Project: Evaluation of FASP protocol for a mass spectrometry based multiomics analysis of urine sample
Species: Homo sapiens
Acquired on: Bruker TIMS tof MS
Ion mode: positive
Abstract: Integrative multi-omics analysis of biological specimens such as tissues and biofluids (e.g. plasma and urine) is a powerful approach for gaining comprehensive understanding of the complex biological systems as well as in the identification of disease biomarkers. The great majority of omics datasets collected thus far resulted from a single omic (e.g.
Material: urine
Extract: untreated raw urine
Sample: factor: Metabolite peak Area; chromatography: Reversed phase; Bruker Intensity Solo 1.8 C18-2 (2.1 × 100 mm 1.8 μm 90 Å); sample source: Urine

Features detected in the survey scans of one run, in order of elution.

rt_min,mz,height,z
7.61,46.065,3.6e3,-
7.61,265.103,2.3e3,-
7.61,291.082,2.2e3,-
7.61,430.325,2.1e3,1
7.61,270.075,1.9e3,-
7.62,305.181,3.5e3,1
7.62,193.156,2.3e3,-
7.63,456.235,9.6e3,1
7.63,211.166,3.9e3,1
7.63,175.145,3.9e3,-
7.63,237.069,3.4e3,-
7.63,474.245,3.0e3,1
7.63,387.195,2.9e3,1
7.63,318.223,2.6e3,1
7.63,335.069,1.8e3,-
7.63,374.248,1.8e3,-
7.64,302.119,8.9e3,-
7.64,194.063,5.9e3,-
7.64,148.058,4.7e3,-
7.64,121.063,4.2e3,-
7.64,458.250,3.9e3,1
7.64,220.094,2.8e3,-
7.64,338.228,2.4e3,-
7.64,237.109,1.9e3,-
7.64,369.185,1.8e3,-
7.65,199.018,8.0e3,-
7.65,308.078,6.5e3,-
7.65,591.160,5.8e3,-
7.65,413.144,5.7e3,2
7.65,326.191,5.5e3,1
7.65,175.073,2.8e3,-
7.65,84.043,2.5e3,-
7.66,475.318,7.3e3,1
7.66,285.181,5.1e3,-
7.66,334.087,4.0e3,1
7.67,206.076,3.4e3,-
7.67,484.177,2.0e3,-
7.69,454.340,7.8e3,-
7.69,172.058,2.0e3,-
7.69,391.154,2.0e3,-
7.70,215.125,5.5e3,-
7.70,301.139,2.3e3,-
7.71,169.120,9.2e3,1
7.71,187.130,8.4e3,1
7.71,205.140,6.0e3,-
7.71,81.069,4.7e3,-
7.71,376.263,4.5e3,1
7.71,345.149,4.2e3,1
7.71,79.053,2.9e3,-
7.71,60.080,2.6e3,-
7.71,282.177,1.8e3,-
7.72,184.094,8.2e3,1
7.72,209.078,5.3e3,-
7.72,385.107,5.3e3,1
7.72,392.149,3.5e3,-
7.72,381.169,2.8e3,1
7.72,407.089,1.8e3,-
7.73,303.151,7.2e3,-
7.73,496.174,5.1e3,-
7.73,304.151,3.6e3,1
7.73,363.159,3.5e3,-
7.73,199.093,2.9e3,-
7.73,435.246,2.3e3,1
7.73,198.050,1.9e3,-
7.73,109.063,3.5e3,-
7.73,183.099,1.9e3,-
7.74,129.064,5.2e3,-
7.74,211.141,3.9e3,-
7.74,329.210,2.5e3,-
7.74,125.094,2.4e3,-
7.74,50.014,2.3e3,-
7.74,218.078,2.2e3,-
7.74,239.136,2.0e3,-
7.74,143.104,1.8e3,-
7.75,44.049,2.0e3,-
7.75,407.136,1.9e3,-
7.75,352.169,1.8e3,-
7.76,395.128,4.6e3,-
7.76,370.217,4.0e3,1
7.76,359.126,3.7e3,1
7.76,245.125,3.2e3,1
7.76,333.165,2.3e3,-
7.76,481.182,1.9e3,-
7.77,397.105,6.7e3,1
7.77,253.140,4.0e3,1
7.77,441.132,3.9e3,1
7.77,550.257,3.2e3,1
7.77,181.083,2.8e3,-
7.77,456.181,2.7e3,1
7.77,265.114,2.7e3,-
7.77,51.022,2.3e3,-
7.78,431.091,6.7e3,1
7.78,151.073,4.1e3,1
7.78,354.222,2.9e3,-
7.78,469.162,2.3e3,1
7.78,111.079,2.1e3,-
7.78,290.174,1.9e3,-
7.79,240.120,9.3e3,-
7.79,279.127,7.8e3,-
7.79,130.063,5.9e3,-
7.79,352.097,5.5e3,-
7.79,193.083,4.9e3,-
7.79,147.074,4.5e3,-
7.79,268.114,3.6e3,-
7.79,194.078,3.4e3,-
7.79,177.071,2.9e3,-
7.79,225.145,2.3e3,-
7.79,334.200,2.1e3,-
7.79,105.032,1.9e3,-
7.80,269.146,7.9e3,-
7.80,369.124,7.0e3,1
7.80,315.154,4.5e3,-
7.80,297.144,3.7e3,1
7.80,316.124,2.8e3,-
7.80,509.195,2.1e3,-
7.81,58.064,4.4e3,-
7.81,376.181,3.8e3,1
7.81,53.038,3.0e3,-
7.81,507.250,2.5e3,-
7.81,264.122,1.9e3,-
7.82,83.084,6.6e3,-
7.82,343.218,4.9e3,1
7.82,137.057,4.8e3,-
7.82,342.259,3.9e3,1
7.82,399.120,3.1e3,-
7.82,251.125,2.9e3,-
7.82,340.152,2.9e3,1
7.82,394.191,2.6e3,1
7.82,76.038,2.4e3,-
7.82,300.086,2.0e3,-
7.82,247.095,1.7e3,-
7.83,305.106,4.4e3,1
7.83,315.118,3.1e3,-
7.83,235.129,2.8e3,-
7.84,116.069,4.0e3,-
7.85,350.155,7.0e3,1
7.85,208.092,3.6e3,-
7.85,358.217,3.3e3,1
7.85,301.172,3.1e3,-
7.85,299.124,2.3e3,-
7.85,349.085,1.8e3,-
7.85,467.146,1.7e3,-
7.86,449.225,7.2e3,1
7.87,626.199,4.7e3,1
7.87,318.223,4.1e3,1
7.87,494.195,3.9e3,1
7.87,473.192,3.6e3,-
7.87,311.192,3.2e3,-
7.87,291.082,2.4e3,-
7.88,259.140,2.1e3,-
7.89,55.053,5.6e3,-
7.89,311.144,3.5e3,1
7.89,306.166,3.3e3,-
7.89,329.155,2.9e3,-
7.89,239.086,1.8e3,-
7.89,387.157,3.1e3,-
7.89,427.152,2.5e3,-
7.89,193.119,1.9e3,-
7.89,293.134,1.8e3,-
7.90,202.141,3.6e3,-
7.90,388.156,1.9e3,-
7.91,223.093,6.3e3,1
7.91,491.220,2.1e3,1
7.91,257.077,2.1e3,-
7.91,263.088,1.9e3,-
7.92,267.119,6.5e3,-
7.92,509.231,4.4e3,1
7.92,271.150,2.4e3,-
7.92,219.171,1.8e3,-
7.92,195.099,1.7e3,-
7.93,479.184,9.4e3,-
7.93,303.155,9.3e3,1
7.93,237.181,4.8e3,1
7.93,501.166,4.5e3,-
7.93,297.086,4.0e3,-
7.93,385.141,3.2e3,-
7.93,100.074,3.0e3,-
7.93,268.137,2.8e3,-
7.93,277.150,2.0e3,-
7.93,174.182,1.8e3,-
7.94,452.240,3.8e3,1
7.94,315.191,3.2e3,-
7.94,393.110,2.4e3,-
7.94,313.175,1.9e3,-
7.95,471.213,5.8e3,1
7.95,502.279,4.2e3,1
7.95,331.185,1.9e3,-
7.96,85.027,4.0e3,-
7.96,483.140,2.6e3,-
7.96,463.151,2.5e3,1
7.96,432.304,2.1e3,-
7.96,333.201,1.8e3,-
7.97,286.674,7.6e3,-
7.97,60.080,5.2e3,-
7.97,537.153,4.5e3,-
7.97,265.139,3.3e3,-
7.97,309.222,3.0e3,1
7.97,247.129,2.4e3,1
7.98,473.225,5.0e3,1
7.98,237.109,4.2e3,-
